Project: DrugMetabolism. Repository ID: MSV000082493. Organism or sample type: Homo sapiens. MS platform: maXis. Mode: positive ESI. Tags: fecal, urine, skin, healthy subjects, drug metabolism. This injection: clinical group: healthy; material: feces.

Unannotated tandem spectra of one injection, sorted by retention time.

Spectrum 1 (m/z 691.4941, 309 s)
m/z	INTENSITY
207.0060	0.03
227.1272	0.05
255.2124	0.03
295.2466	0.04
338.0886	0.03
339.1839	0.04
349.2463	0.03
355.1944	0.03
357.0461	0.04
404.7341	0.03
452.3653	0.03
481.3684	0.03
528.4346	0.03
536.4122	0.03
570.3073	0.03
588.4553	0.03
613.2708	0.03
633.3563	0.03
653.3979	0.03
668.3639	0.03
689.4225	0.05
691.4995	1.00

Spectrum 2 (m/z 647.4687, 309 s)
m/z	INTENSITY
116.0919	0.04
137.1248	0.04
166.0914	0.05
223.1314	0.03
281.2711	0.04
337.1056	1.00
338.1139	0.12
441.3365	0.04
579.7781	0.03
591.1456	0.04
644.4761	0.04
644.9597	0.03
645.3684	0.05
645.4185	0.05
645.4595	0.04
647.4653	0.97

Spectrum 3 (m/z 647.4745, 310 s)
m/z	INTENSITY
337.1072	1.00
338.1127	0.19
343.2227	0.03
416.1687	0.03
453.2499	0.03
519.3183	0.04
552.4432	0.03
627.4442	0.03
644.4613	0.04
644.5029	0.04
644.9515	0.05
645.0118	0.05
647.4701	0.68

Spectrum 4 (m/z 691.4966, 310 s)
m/z	INTENSITY
120.0855	0.05
172.0967	0.04
227.1353	0.05
233.1522	0.05
247.2039	0.04
301.1758	0.05
395.3683	0.05
409.3548	0.04
415.2942	0.05
461.2167	0.05
510.4256	0.06
515.3350	0.05
528.4250	0.05
553.1245	0.04
612.2644	0.06
614.8937	0.04
655.3408	0.05
672.3860	0.06
676.5933	0.06
689.3961	0.10
689.4760	0.11
691.4970	1.00

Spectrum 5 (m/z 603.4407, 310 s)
m/z	INTENSITY
153.0443	0.03
174.1424	0.04
182.1243	0.05
183.0983	0.04
217.1575	0.03
261.1106	0.05
317.1500	0.03
323.0742	0.03
332.1947	0.03
345.1777	0.03
397.2806	0.04
441.3015	0.05
447.3856	0.03
516.3189	0.04
563.3726	0.03
583.4183	0.05
584.4010	0.04
600.4211	0.07
601.3335	0.04
601.4005	0.06
601.4192	0.07
603.4456	1.00

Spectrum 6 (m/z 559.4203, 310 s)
m/z	INTENSITY
137.1413	0.04
149.0577	0.05
165.1313	0.03
183.0886	0.03
221.1592	0.03
225.1088	0.04
225.1825	0.03
226.1884	0.04
287.1996	0.04
317.1491	0.03
341.1906	0.03
351.2529	0.03
382.3326	0.03
387.2554	0.04
389.2612	0.03
443.6667	0.03
512.1830	0.04
556.9042	0.03
557.1599	0.04
557.3618	0.16
557.4103	0.09
559.4206	1.00

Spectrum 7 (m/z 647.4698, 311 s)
m/z	INTENSITY
111.0802	0.03
117.0909	0.03
163.1428	0.03
173.0734	0.03
188.1125	0.03
337.1061	0.88
338.1094	0.11
348.1931	0.03
355.2361	0.03
365.1304	0.04
417.3413	0.03
433.3244	0.03
451.2457	0.03
465.2102	0.03
644.0119	0.03
644.4468	0.03
644.5781	0.04
644.8690	0.03
645.3069	0.03
645.4553	0.10
645.7081	0.03
647.4715	1.00

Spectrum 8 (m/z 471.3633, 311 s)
m/z	INTENSITY
95.0826	0.04
98.0562	0.05
121.0982	0.04
149.0907	0.04
169.0290	0.05
169.0848	0.05
229.1295	0.05
233.0137	0.04
267.1837	0.05
301.1722	0.06
365.2900	0.03
404.0684	0.05
409.2358	0.03
411.2868	0.03
437.3638	0.06
451.3343	0.05
453.3541	0.06
455.2655	0.04
468.2794	0.06
468.3497	0.03
469.3543	0.06
471.3681	1.00

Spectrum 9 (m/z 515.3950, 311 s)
m/z	INTENSITY
136.9994	0.02
143.0643	0.03
163.0675	0.03
203.1820	0.02
209.1170	0.02
221.1795	0.02
233.0669	0.02
271.0840	0.02
281.1042	0.02
286.1928	0.02
371.0227	0.02
374.2542	0.03
405.2432	0.02
455.2324	0.02
457.0701	0.02
499.3524	0.02
512.3395	0.02
512.7992	0.02
513.2540	0.02
513.3506	0.11
515.3907	1.00

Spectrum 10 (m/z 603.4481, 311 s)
m/z	INTENSITY
106.0696	0.03
159.0779	0.04
167.1048	0.05
177.1654	0.03
221.1426	0.06
232.1837	0.03
235.1149	0.04
290.1508	0.04
295.0583	0.03
295.2234	0.03
311.0643	0.04
313.2149	0.05
319.2357	0.04
351.0295	0.03
441.3025	0.03
523.4016	0.03
543.1059	0.03
583.4078	0.04
595.8605	0.03
601.3586	0.03
601.4165	0.09
603.4473	1.00

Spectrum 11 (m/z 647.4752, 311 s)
m/z	INTENSITY
89.0530	0.05
123.0370	0.04
133.0840	0.03
150.0546	0.04
211.0559	0.04
299.2634	0.03
335.2599	0.05
337.1050	1.00
337.1909	0.05
338.0997	0.04
365.1344	0.04
421.2814	0.03
458.3104	0.04
480.2632	0.04
577.3145	0.03
628.3795	0.03
632.4943	0.05
644.0108	0.06
644.3813	0.04
645.4202	0.05
645.4572	0.06
647.4669	0.50

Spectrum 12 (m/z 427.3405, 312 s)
m/z	INTENSITY
149.0922	0.04
171.1235	0.05
186.9435	0.04
187.1551	0.03
189.1315	0.04
201.1608	0.04
213.1249	0.03
313.2939	0.03
315.1243	0.03
365.0651	0.03
365.1406	0.06
379.2744	0.03
383.3173	0.03
407.3477	0.05
408.3523	0.04
409.0564	0.03
409.3106	0.04
425.2008	0.03
425.2320	0.04
425.3199	0.11
425.3632	0.03
427.3407	1.00

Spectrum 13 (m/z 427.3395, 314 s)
m/z	INTENSITY
80.9370	0.04
120.0767	0.04
125.0581	0.03
166.0885	0.04
174.1430	0.05
183.0588	0.03
189.1318	0.03
191.1115	0.05
203.1830	0.04
213.1757	0.06
221.1790	0.04
223.0609	0.03
257.1336	0.03
269.2384	0.03
273.2115	0.03
301.2551	0.03
343.8067	0.03
397.7810	0.05
411.3613	0.10
425.2064	0.03
425.2985	0.08
427.3392	1.00

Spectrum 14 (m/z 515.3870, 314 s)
m/z	INTENSITY
111.0434	0.04
159.1065	0.04
206.9417	0.05
249.1056	0.04
269.0996	0.04
301.2287	0.07
331.1065	0.04
341.2361	0.05
357.3110	0.04
365.1078	0.07
379.2961	0.04
404.3578	0.07
415.2346	0.10
435.3282	0.05
435.3843	0.04
459.3376	0.05
496.2890	0.04
496.4161	0.05
513.2371	0.08
513.2855	0.04
513.3544	0.21
515.3885	1.00

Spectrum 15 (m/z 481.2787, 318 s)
m/z	INTENSITY
90.0620	0.03
155.0850	0.04
188.1009	0.04
221.1189	0.06
227.1290	0.03
283.1952	0.04
331.2390	0.03
342.2700	0.03
353.2119	0.05
365.1888	0.03
374.2692	0.03
443.3134	0.03
443.3602	0.15
453.3846	0.04
461.3544	0.05
461.4102	0.04
462.3602	0.03
478.3270	0.03
478.4024	0.03
479.3333	0.12
479.3549	0.15
481.2748	1.00

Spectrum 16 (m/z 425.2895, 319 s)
m/z	INTENSITY
105.0659	0.04
120.0794	0.05
123.0750	0.04
165.0913	0.04
167.0642	0.04
180.9850	0.09
189.1575	0.05
223.2039	0.05
243.1395	0.06
245.2261	0.08
267.1771	0.04
281.2726	0.05
290.9977	0.04
311.2256	0.05
323.2487	0.04
328.0308	0.06
344.0505	0.04
358.8586	0.04
365.1503	0.04
379.3333	0.04
411.3649	0.04
425.2887	1.00

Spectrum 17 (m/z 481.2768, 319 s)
m/z	INTENSITY
109.0957	0.05
131.0475	0.06
133.0840	0.05
162.0611	0.07
191.0047	0.04
204.9926	0.06
215.1445	0.05
221.1227	0.12
245.1082	0.04
267.1830	0.05
273.2476	0.06
293.1502	0.06
395.3542	0.04
425.3183	0.05
425.3467	0.07
426.2324	0.05
443.3539	0.17
444.3638	0.07
445.3418	0.06
461.3738	0.05
479.3146	0.17
481.2811	1.00

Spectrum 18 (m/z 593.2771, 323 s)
m/z	INTENSITY
117.0154	0.07
146.0862	0.07
155.0682	0.13
173.0815	0.11
180.9841	0.09
183.1928	0.08
215.0557	0.07
249.1894	0.07
279.1621	0.07
292.2302	0.07
349.2583	0.08
355.2668	0.08
390.1358	0.07
405.3608	0.11
411.3290	0.10
533.2614	0.08
561.9899	0.07
564.2319	0.07
591.3178	0.14
591.3643	0.07
591.4319	0.08
593.2728	1.00

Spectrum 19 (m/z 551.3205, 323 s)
m/z	INTENSITY
169.1707	0.03
233.0788	0.02
238.1391	0.02
245.1867	0.02
250.0967	0.02
261.1679	0.04
267.1642	0.02
298.3504	0.02
321.2025	0.02
337.0801	0.02
337.1087	0.05
420.3949	0.03
449.2513	0.04
477.2432	0.07
478.2372	0.02
504.2697	0.02
509.3206	0.02
515.3253	0.04
525.2659	0.02
549.3028	0.03
549.3706	0.13
551.3185	1.00

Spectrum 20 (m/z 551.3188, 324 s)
m/z	INTENSITY
119.0820	0.02
131.0700	0.02
207.0813	0.03
215.1270	0.03
231.0856	0.02
261.1469	0.02
310.2012	0.03
337.1183	0.04
347.2545	0.03
363.2221	0.03
381.2032	0.02
383.3432	0.02
446.1112	0.02
449.0986	0.02
451.3529	0.03
478.2561	0.02
489.1074	0.02
495.2696	0.02
549.2967	0.09
549.3786	0.06
549.4126	0.04
551.3195	1.00

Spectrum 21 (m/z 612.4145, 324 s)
m/z	INTENSITY
131.0645	0.05
142.0278	0.05
169.1162	0.06
215.1561	0.08
254.1014	0.07
256.8784	0.05
270.1464	0.06
278.2281	0.05
373.0956	0.05
413.3146	0.05
430.0953	0.06
439.3483	0.07
466.1050	0.06
472.3444	0.06
473.3491	0.06
512.4171	0.06
608.5170	0.05
609.4189	0.17
609.8513	0.06
610.3923	0.08
610.4636	0.08
612.4123	1.00

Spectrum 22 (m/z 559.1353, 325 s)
m/z	INTENSITY
117.9585	0.03
175.1438	0.04
188.1038	0.03
221.1156	0.03
225.0596	0.03
230.1456	0.03
261.1429	0.03
337.1048	0.04
358.0656	0.03
362.2669	0.03
373.1028	0.06
397.2963	0.03
399.3301	0.03
417.2466	0.04
436.7705	0.03
538.4156	0.03
556.4073	0.03
556.4495	0.03
557.2926	0.05
557.3876	0.04
557.4454	0.06
559.1323	1.00

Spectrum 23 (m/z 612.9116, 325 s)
m/z	INTENSITY
89.0557	0.10
153.0905	0.12
163.0730	0.15
182.1544	0.14
244.1656	0.18
246.1791	0.16
252.8735	0.10
277.2103	0.12
299.0586	0.13
303.2091	0.14
317.2053	0.15
325.1424	0.12
335.2423	0.10
411.2935	0.10
445.9741	0.11
543.3416	0.11
575.3409	0.10
576.4456	0.10
586.3259	0.12
609.4168	0.17
611.3981	0.17
612.9091	1.00

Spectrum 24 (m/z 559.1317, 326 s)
m/z	INTENSITY
191.0657	0.02
205.1196	0.02
223.0661	0.02
224.0636	0.03
247.0660	0.02
257.2301	0.03
271.9722	0.02
282.0494	0.02
299.0683	0.02
300.0667	0.03
302.0646	0.02
357.0733	0.05
369.9647	0.02
372.1024	0.02
373.0968	0.02
390.2334	0.02
528.2947	0.02
543.3843	0.02
550.6013	0.02
557.3683	0.03
557.4056	0.02
559.1318	1.00

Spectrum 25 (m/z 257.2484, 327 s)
m/z	INTENSITY
81.0708	0.06
83.0807	0.06
85.0992	0.11
89.0535	0.09
96.0844	0.04
97.0615	0.06
99.1138	0.06
109.0965	0.06
115.0709	0.10
133.0852	0.05
139.1132	0.06
143.1071	0.07
145.1248	0.11
163.1476	0.06
173.1556	0.05
182.1673	0.05
185.1548	0.06
191.1576	0.05
210.1099	0.04
212.1454	0.05
215.2000	0.05
257.2497	1.00

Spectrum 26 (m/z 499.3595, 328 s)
m/z	INTENSITY
87.0784	0.04
105.0343	0.05
159.0383	0.04
173.0176	0.05
191.0087	0.07
273.2552	0.04
291.2675	0.05
299.2497	0.05
338.0773	0.07
374.2989	0.04
394.2450	0.06
400.7956	0.05
455.3185	0.04
467.1340	0.05
477.9761	0.04
484.0406	0.04
496.3259	0.07
497.2810	0.25
497.3564	0.14
497.3808	0.16
497.4193	0.08
499.3616	1.00

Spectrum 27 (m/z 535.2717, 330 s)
m/z	INTENSITY
284.1994	0.02
307.1133	0.03
363.1654	0.03
393.3198	0.02
419.2421	0.07
433.2038	0.01
434.1977	0.02
434.2472	0.02
435.2511	0.03
447.2237	0.02
448.2256	0.03
475.2900	0.04
493.3387	0.02
494.3319	0.03
497.2803	0.07
498.2790	0.03
506.2333	0.01
507.2661	0.03
509.2716	0.02
532.3696	0.02
533.3766	0.06
535.2701	1.00

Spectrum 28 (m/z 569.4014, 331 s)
m/z	INTENSITY
218.1269	0.05
229.0849	0.05
245.0794	0.05
251.1877	0.05
265.2477	0.06
283.1624	0.06
299.3084	0.07
306.9655	0.05
311.3151	0.05
376.1793	0.08
381.2955	0.08
453.2949	0.07
479.8002	0.05
511.2418	0.06
535.4468	0.06
555.4536	0.06
566.5683	0.11
566.6280	0.06
567.2014	0.06
567.2952	0.12
567.3930	0.06
569.4075	1.00

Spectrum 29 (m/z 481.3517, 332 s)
m/z	INTENSITY
105.0374	0.04
155.1072	0.05
165.0878	0.05
193.0157	0.03
217.1906	0.03
227.1253	0.03
232.9803	0.03
237.1048	0.03
273.9392	0.05
295.2491	0.03
331.1619	0.04
349.2807	0.04
374.9693	0.05
375.0348	0.03
378.2268	0.03
433.0087	0.04
439.3305	0.05
463.3856	0.03
467.7375	0.04
478.3718	0.06
479.3593	0.05
481.3523	1.00

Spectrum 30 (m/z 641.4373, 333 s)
m/z	INTENSITY
97.0607	0.05
244.1580	0.04
247.1696	0.06
277.1002	0.07
315.2816	0.04
325.2010	0.05
325.3534	0.05
362.2906	0.05
391.3095	0.08
408.2585	0.09
445.2848	0.05
477.0760	0.04
553.3961	0.05
560.1835	0.04
579.3027	0.04
582.3441	0.07
616.5853	0.04
623.4611	0.04
638.4606	0.06
639.3403	0.06
639.4600	0.04
641.4373	1.00

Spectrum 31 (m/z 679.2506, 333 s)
m/z	INTENSITY
117.0888	0.04
199.1300	0.04
233.1814	0.05
238.9903	0.04
239.1122	0.05
309.1458	0.06
323.3023	0.06
337.1085	0.50
338.1041	0.17
339.1266	0.04
346.2578	0.05
365.1359	1.00
366.1472	0.17
367.1429	0.04
379.0294	0.04
389.1925	0.04
441.3294	0.06
676.5375	0.04
677.3613	0.05
677.4406	0.07
677.4911	0.06
677.5251	0.04

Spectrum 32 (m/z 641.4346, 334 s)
m/z	INTENSITY
165.1149	0.07
186.1176	0.07
207.0734	0.05
215.1531	0.06
277.1048	0.07
315.2068	0.09
319.1740	0.05
325.2026	0.09
337.1022	0.12
381.2266	0.06
393.3005	0.05
470.3844	0.06
474.3288	0.06
564.3264	0.06
599.1998	0.06
619.3285	0.07
638.3989	0.07
639.1906	0.06
639.3577	0.08
639.4540	0.06
639.5882	0.07
641.4438	1.00

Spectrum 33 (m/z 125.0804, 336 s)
m/z	INTENSITY
115.9622	1.00

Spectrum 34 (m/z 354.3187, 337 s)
m/z	INTENSITY
75.0225	0.23
77.0025	0.12
95.0150	0.07
99.0590	0.14
115.9628	0.14
127.0946	0.07
131.0905	0.06
159.1214	0.08
162.1092	0.07
216.8690	0.06
251.2731	0.12
263.0667	0.07
295.2855	0.15
312.3454	0.09
313.2982	0.12
331.3029	1.00
332.3115	0.33
333.2961	0.07
349.3163	0.11
350.3452	0.09
352.2340	0.12
354.3166	0.75

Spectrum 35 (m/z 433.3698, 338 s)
m/z	INTENSITY
81.0679	0.08
113.1298	0.05
151.0735	1.00
152.0775	0.06
153.0755	0.05
163.1469	0.04
165.1614	0.05
178.0945	0.05
189.1284	0.05
191.1036	0.23
192.1075	0.07
205.1203	0.05
206.1232	0.07
247.2325	0.06
283.1087	0.06
292.1799	0.05
395.3727	0.06
414.3507	0.08
415.3634	0.07
416.3578	0.05
431.3097	0.10
433.3640	0.16

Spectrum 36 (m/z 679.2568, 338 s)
m/z	INTENSITY
232.1499	0.05
239.0859	0.04
243.1606	0.05
261.1107	0.06
319.0682	0.04
337.1045	0.51
338.1117	0.09
365.1349	1.00
366.1415	0.30
367.1436	0.08
397.1734	0.05
400.2645	0.04
429.0904	0.04
468.3672	0.04
515.4595	0.05
540.2452	0.04
630.5299	0.05
660.6821	0.04
663.4303	0.04
669.0802	0.04
675.8925	0.04
677.4653	0.12

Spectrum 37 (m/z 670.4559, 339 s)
m/z	INTENSITY
170.0511	0.09
183.2190	0.09
205.1983	0.13
217.1025	0.08
234.1244	0.09
261.1572	0.13
311.2959	0.09
375.3147	0.11
424.3650	0.10
444.7109	0.09
469.3549	0.13
499.3640	0.09
531.8145	0.09
659.4781	0.11
667.3917	0.24
667.4553	0.24
667.5161	0.15
667.7990	0.17
668.1235	0.09
668.4496	0.16
668.5925	0.12
670.4463	1.00

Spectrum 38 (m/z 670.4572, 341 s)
m/z	INTENSITY
168.0893	0.04
200.0888	0.04
241.1401	0.04
244.1680	0.04
251.1425	0.04
257.0625	0.04
262.1344	0.05
299.1495	0.05
327.1486	0.04
345.1457	0.04
378.9987	0.05
389.2700	0.05
571.0660	0.05
631.4278	0.05
645.5915	0.06
667.3879	0.06
667.4996	0.08
667.6452	0.05
667.7923	0.14
668.1090	0.05
668.4786	0.08
670.4556	1.00

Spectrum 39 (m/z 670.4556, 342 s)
m/z	INTENSITY
169.1171	0.12
179.0703	0.13
181.0290	0.10
235.1035	0.13
337.0828	0.13
351.2636	0.22
359.0343	0.14
366.1362	0.10
387.1462	0.11
402.2168	0.12
498.8627	0.14
555.3771	0.12
637.3954	0.11
658.0643	0.11
660.9555	0.11
666.5329	0.11
667.4510	0.28
667.5323	0.19
667.8618	0.10
668.3694	0.11
668.5347	0.15
670.4621	1.00

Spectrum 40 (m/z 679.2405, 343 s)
m/z	INTENSITY
223.1383	0.05
239.1367	0.05
251.1603	0.06
337.1080	0.51
338.1133	0.11
338.2806	0.04
339.1034	0.03
340.7852	0.04
365.1391	1.00
366.1422	0.28
367.1354	0.08
466.7798	0.05
525.4702	0.05
551.2380	0.04
623.3671	0.04
634.4012	0.04
655.3621	0.04
659.4858	0.03
677.3377	0.03
677.3956	0.05
677.4578	0.06
677.4920	0.07

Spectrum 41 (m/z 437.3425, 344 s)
m/z	INTENSITY
128.1527	0.03
135.1179	0.03
137.1309	0.03
141.1308	0.04
173.1307	0.02
178.1255	0.03
188.1590	0.03
231.1425	0.04
233.1939	0.02
267.0893	0.03
301.2083	0.02
315.2296	0.02
325.7879	0.03
368.1805	0.03
373.1107	0.03
377.2902	0.03
401.1910	0.03
419.3318	0.03
420.0945	0.03
435.1783	0.03
435.2420	0.03
437.3461	1.00

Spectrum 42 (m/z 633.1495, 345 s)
m/z	INTENSITY
87.0387	0.02
117.0856	0.03
166.0924	0.02
190.8980	0.02
222.1168	0.02
223.0654	0.04
224.0652	0.03
284.0629	0.02
286.0155	0.04
300.0708	0.03
356.0751	0.03
357.0812	0.03
358.0641	0.04
371.0999	0.02
372.1029	0.07
373.0988	0.12
374.1068	0.03
447.1207	0.03
584.0134	0.02
629.4835	0.02
631.4957	0.03
633.1484	1.00

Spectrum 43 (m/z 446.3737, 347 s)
m/z	INTENSITY
83.0962	0.05
95.0834	0.05
109.1008	0.05
123.1162	0.06
165.0900	1.00
166.0948	0.05
203.1053	0.09
205.1216	0.07
217.1192	0.06
246.1688	0.09
288.2509	0.05
289.2892	0.05
345.2788	0.17
399.3537	0.05
409.3524	0.07
411.3714	0.05
427.3619	0.50
428.3638	0.30
429.3522	0.05
443.3257	0.07
443.3808	0.17
446.3701	0.19

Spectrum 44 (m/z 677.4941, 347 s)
m/z	INTENSITY
101.0919	0.11
108.0850	0.11
115.0752	0.09
117.0893	0.21
137.1087	0.13
175.1324	0.20
204.1557	0.20
233.1741	0.22
262.1968	0.07
291.2170	0.08
291.7177	0.07
337.0457	0.09
337.1070	0.48
338.1075	0.12
365.1393	1.00
366.1428	0.17
408.3052	0.05
483.3477	0.07
541.3956	0.07
675.3850	0.09
675.4493	0.07
675.5141	0.10

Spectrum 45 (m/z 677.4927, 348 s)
m/z	INTENSITY
82.0666	0.06
87.0397	0.15
99.0755	0.17
108.0838	0.06
115.0722	0.10
117.0882	0.23
137.1043	0.25
157.1176	0.07
166.1252	0.15
175.1326	0.22
195.1512	0.06
204.1507	0.18
233.1773	0.21
262.1990	0.10
337.1052	0.35
365.1389	1.00
366.1391	0.44
367.1393	0.08
378.2731	0.06
674.5052	0.05
675.5089	0.06
677.5024	0.11

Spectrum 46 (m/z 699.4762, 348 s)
m/z	INTENSITY
89.0592	0.05
132.9771	0.04
221.1407	0.05
244.1662	0.05
253.1443	0.07
265.1576	0.05
268.8339	0.08
311.2959	0.07
337.1046	0.28
407.3606	0.06
427.2375	0.07
441.1987	0.04
500.2944	0.05
525.4545	0.09
537.3776	0.05
587.0790	0.05
678.4833	0.07
692.1268	0.06
696.4898	0.07
696.9942	0.09
697.4531	0.09
699.4796	1.00

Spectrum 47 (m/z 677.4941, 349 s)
m/z	INTENSITY
101.0938	0.04
108.0829	0.16
115.0761	0.15
117.0905	0.11
137.1054	0.14
155.1095	0.04
157.1012	0.04
164.9442	0.05
166.1249	0.08
175.1324	0.21
176.1246	0.04
195.1487	0.14
204.1521	0.11
233.1744	0.04
291.2168	0.08
337.1052	0.48
338.0977	0.09
357.2498	0.04
365.1353	1.00
366.1449	0.30
367.1125	0.04
675.5106	0.07

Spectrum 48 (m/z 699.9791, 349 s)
m/z	INTENSITY
126.0981	0.05
133.0852	0.06
186.1303	0.06
244.1702	0.05
260.9146	0.05
337.1088	0.14
348.1101	0.07
383.9664	0.05
426.3487	0.05
439.3707	0.08
448.1241	0.05
480.0837	0.08
505.3482	0.08
534.7001	0.06
596.2977	0.07
611.3499	0.05
655.4136	0.05
663.3364	0.06
697.4538	0.07
698.3910	0.09
698.4625	0.54
699.9810	1.00

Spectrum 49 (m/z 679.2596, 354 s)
m/z	INTENSITY
133.0838	0.03
272.1946	0.04
279.1286	0.04
279.1573	0.03
291.2031	0.04
337.1057	0.38
338.1081	0.18
339.1145	0.04
365.1375	1.00
366.1403	0.30
367.1443	0.08
436.3188	0.03
446.2498	0.03
513.2485	0.04
677.1533	0.04
677.5026	0.07

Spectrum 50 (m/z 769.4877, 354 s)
m/z	INTENSITY
99.0733	0.03
175.1467	0.06
185.1141	0.03
204.1545	0.05
215.1480	0.11
224.1624	0.03
283.0648	0.05
305.0677	0.06
317.8756	0.03
331.7253	0.07
350.9731	0.04
355.2125	0.04
367.0417	0.04
383.3417	0.03
456.2192	0.04
472.3378	0.05
487.3306	0.04
514.1843	0.05
598.0607	0.05
600.4618	0.07
656.5550	0.04
769.4843	1.00

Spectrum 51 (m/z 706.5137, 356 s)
m/z	INTENSITY
81.0642	0.11
100.0801	0.14
108.0815	0.36
115.0727	0.22
117.0881	0.35
118.0923	0.14
166.1272	0.25
175.1343	0.47
204.1556	0.52
224.1675	0.18
233.1751	0.59
262.2006	0.13
291.2131	0.22
291.7151	0.16
330.3132	0.09
337.1087	0.13
365.1363	1.00
368.2704	0.09
425.3131	0.20
444.9927	0.09
689.5307	0.13
703.5184	0.17

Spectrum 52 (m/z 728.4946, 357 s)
m/z	INTENSITY
99.0834	0.06
122.9925	0.04
215.1442	0.05
217.1220	0.04
244.1328	0.05
245.1367	0.05
273.1897	0.04
274.1928	0.04
319.1538	0.06
337.1145	0.09
338.1085	0.11
368.7554	0.06
505.3134	0.07
506.0740	0.04
629.6841	0.06
648.9891	0.04
713.6032	0.05
719.3387	0.04
725.5434	0.04
726.0147	0.07
726.5071	0.08
728.4988	1.00

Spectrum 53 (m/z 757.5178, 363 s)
m/z	INTENSITY
87.0393	0.06
133.0845	0.04
137.1063	0.06
157.1021	0.06
173.1168	0.04
233.1916	0.07
302.2054	0.04
311.2108	0.07
331.7216	0.04
337.1057	0.16
340.2347	0.04
389.2533	0.05
445.2380	0.07
455.3531	0.04
472.7520	0.04
476.0300	0.04
560.7567	0.04
615.1049	0.04
737.7532	0.04
754.5544	0.06
755.5158	0.11
757.5178	1.00

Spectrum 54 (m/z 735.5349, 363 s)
m/z	INTENSITY
87.0413	0.26
99.0770	0.27
101.0951	0.14
108.0831	0.56
115.0718	0.50
117.0873	0.72
137.1034	0.44
157.1178	0.25
166.1269	0.39
175.1319	1.00
204.1539	0.19
233.1784	0.77
262.1970	0.39
291.2235	0.36
292.2138	0.12
309.2303	0.10
320.7392	0.11
367.2726	0.20
483.3540	0.15
484.3689	0.11
541.3987	0.13
733.5708	0.11

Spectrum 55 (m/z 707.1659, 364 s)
m/z	INTENSITY
137.0939	0.03
169.0502	0.03
174.0817	0.03
223.0670	0.07
224.0599	0.04
226.0468	0.04
243.1024	0.04
297.0803	0.03
301.0616	0.04
355.0706	0.05
356.0728	0.03
357.0710	0.15
361.0811	0.03
365.1328	0.10
366.1424	0.05
371.1041	0.06
372.1032	0.03
373.0982	0.08
394.1323	0.02
430.0848	0.03
431.0906	0.05
707.1702	1.00

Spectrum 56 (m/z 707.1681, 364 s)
m/z	INTENSITY
223.0651	0.06
224.0645	0.03
225.0446	0.04
225.0645	0.03
227.0415	0.03
355.0742	0.09
356.0729	0.08
357.0694	0.05
359.0295	0.03
361.0302	0.04
365.1423	0.13
366.1422	0.09
371.1039	0.04
372.1009	0.05
373.0987	0.04
374.1022	0.05
376.0958	0.03
430.0931	0.04
431.0858	0.05
446.1222	0.04
447.1229	0.07
707.1677	1.00

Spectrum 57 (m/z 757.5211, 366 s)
m/z	INTENSITY
87.0322	0.07
117.9604	0.06
132.9860	0.07
133.0845	0.08
159.1329	0.07
175.1318	0.10
192.0788	0.09
195.0971	0.09
295.0399	0.08
327.1353	0.06
337.0984	0.17
385.2469	0.09
390.2723	0.06
439.1674	0.08
448.3033	0.06
451.3611	0.06
477.3570	0.06
589.0242	0.07
755.0345	0.07
755.5572	0.13
755.8786	0.07
757.5196	1.00

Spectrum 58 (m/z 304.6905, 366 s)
m/z	INTENSITY
105.0219	0.14
107.0673	0.14
139.9844	0.14
141.9825	0.63
148.9585	0.24
150.9525	0.20
171.9752	1.00
174.1055	0.16
179.1041	0.18
191.0979	0.18
205.1192	0.18
244.1243	0.21
250.8912	0.18
272.1623	0.18
282.8903	0.22
284.1832	0.16
291.6913	0.28
293.1822	0.57
294.1897	0.30
302.2326	0.25
303.1332	0.15
303.1865	0.16

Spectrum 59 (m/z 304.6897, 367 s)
m/z	INTENSITY
85.0980	0.44
120.9596	0.21
141.9809	0.25
148.9587	0.24
169.0551	0.30
171.9774	1.00
173.9544	0.21
173.9752	0.22
180.1023	0.22
205.0036	0.23
209.9000	0.24
215.1346	0.32
222.0574	0.23
243.8786	0.22
245.1534	0.23
246.0775	0.23
282.8983	0.43
292.1824	0.52
293.1776	0.29
293.7079	0.25
303.0484	0.25
303.1422	0.40

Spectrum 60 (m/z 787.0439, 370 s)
m/z	INTENSITY
151.0760	0.12
157.1021	0.12
177.1333	0.10
184.0820	0.11
339.1082	0.13
355.2687	0.10
365.1329	0.18
366.1418	0.14
430.7626	0.13
437.9901	0.10
497.3250	0.14
568.7950	0.11
617.4747	0.20
699.8353	0.13
740.5168	0.11
783.5345	0.11
783.5911	0.11
783.8685	0.23
784.5691	0.15
785.2046	0.11
785.5259	0.34
787.0358	1.00

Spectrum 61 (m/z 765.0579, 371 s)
m/z	INTENSITY
99.0795	0.13
101.0932	0.17
108.0843	0.30
115.0726	0.15
117.0892	0.59
118.0922	0.23
137.1038	0.29
157.1204	0.25
159.1482	0.15
166.1269	0.18
175.1335	0.64
204.1570	0.19
231.1659	0.21
233.1755	1.00
262.1936	0.22
291.2226	0.26
320.2427	0.16
337.1019	0.16
349.2608	0.23
367.2744	0.20
483.3561	0.18
541.4004	0.14

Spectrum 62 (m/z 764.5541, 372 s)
m/z	INTENSITY
87.0458	0.15
99.0787	0.16
101.0930	0.16
108.0851	0.39
115.0737	0.26
117.0919	0.71
137.1063	0.76
157.1204	0.15
166.1264	0.40
175.1324	1.00
195.1508	0.17
204.1535	0.27
233.1750	0.79
234.1795	0.24
262.1988	0.39
291.2207	0.41
291.7143	0.18
349.2619	0.17
367.2714	0.30
407.3036	0.15
465.3506	0.20
599.4330	0.15

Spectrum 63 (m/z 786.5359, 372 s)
m/z	INTENSITY
118.0943	0.03
190.1287	0.03
215.0355	0.05
215.1456	0.04
249.1575	0.03
271.1483	0.03
273.1855	0.09
338.1087	0.03
351.2527	0.03
357.1467	0.03
365.1509	0.08
563.3858	0.04
678.4518	0.04
706.8309	0.03
768.1803	0.04
782.4073	0.03
783.0362	0.04
783.1744	0.04
783.5483	0.06
783.8682	0.10
784.5394	0.07
786.5364	1.00
